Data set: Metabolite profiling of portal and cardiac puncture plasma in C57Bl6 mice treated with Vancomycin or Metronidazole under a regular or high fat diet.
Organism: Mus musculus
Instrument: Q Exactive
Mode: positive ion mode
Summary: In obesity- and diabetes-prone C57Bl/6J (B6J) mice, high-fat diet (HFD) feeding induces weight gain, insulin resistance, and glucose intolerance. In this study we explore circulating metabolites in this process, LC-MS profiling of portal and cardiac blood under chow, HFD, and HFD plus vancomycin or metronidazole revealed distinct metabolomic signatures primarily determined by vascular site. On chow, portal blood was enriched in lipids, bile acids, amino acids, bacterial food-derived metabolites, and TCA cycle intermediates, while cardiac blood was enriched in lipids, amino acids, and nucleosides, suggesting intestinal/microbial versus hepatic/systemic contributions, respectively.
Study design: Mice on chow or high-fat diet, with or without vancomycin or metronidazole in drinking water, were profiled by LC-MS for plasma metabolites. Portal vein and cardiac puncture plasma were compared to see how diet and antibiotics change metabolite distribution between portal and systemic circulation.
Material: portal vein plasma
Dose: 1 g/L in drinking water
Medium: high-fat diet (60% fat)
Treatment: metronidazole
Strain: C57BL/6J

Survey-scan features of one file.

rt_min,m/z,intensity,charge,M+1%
7.96,758.562,2.8e5,1,44
7.96,653.346,2.2e5,-,-
7.97,167.153,3.7e5,1,20
7.97,786.594,2.0e5,1,66
7.97,468.306,2.6e6,1,23
7.97,490.288,1.2e6,1,26
7.97,114.091,6.1e5,-,-
7.97,601.316,2.6e5,1,30
7.98,506.262,7.8e5,1,28
7.98,512.332,7.5e5,1,33
7.98,534.314,5.1e5,1,27
7.98,550.288,3.6e5,1,22
7.98,156.016,5.2e5,-,-
7.98,474.288,3.0e5,2,53
7.98,445.285,1.8e5,2,54
7.99,355.279,9.1e5,1,19
7.99,140.042,2.1e5,-,-
7.99,118.060,6.1e5,-,-
7.99,487.296,4.2e5,-,-
8.01,304.173,1.1e6,1,16
8.01,153.099,1.6e5,-,-
8.01,487.799,2.0e5,2,41
8.01,106.086,3.4e5,1,7
8.02,114.091,1.2e6,1,7
8.02,217.103,2.1e5,-,-
8.03,102.127,1.4e6,-,-
8.03,115.122,2.0e5,-,-
8.03,126.091,4.1e5,-,-
8.04,254.135,2.0e5,1,13
8.04,265.129,1.9e5,-,-
8.04,429.243,2.0e5,1,25
8.04,563.798,1.9e5,1,20
8.05,134.044,6.2e5,-,-
8.05,143.117,5.7e5,1,6
8.05,334.258,4.7e5,-,-
8.05,552.808,1.7e5,2,69
8.05,130.086,8.9e5,-,-
8.05,114.091,5.7e5,-,-
8.06,76.039,2.6e6,-,-
8.06,204.675,1.9e5,-,-
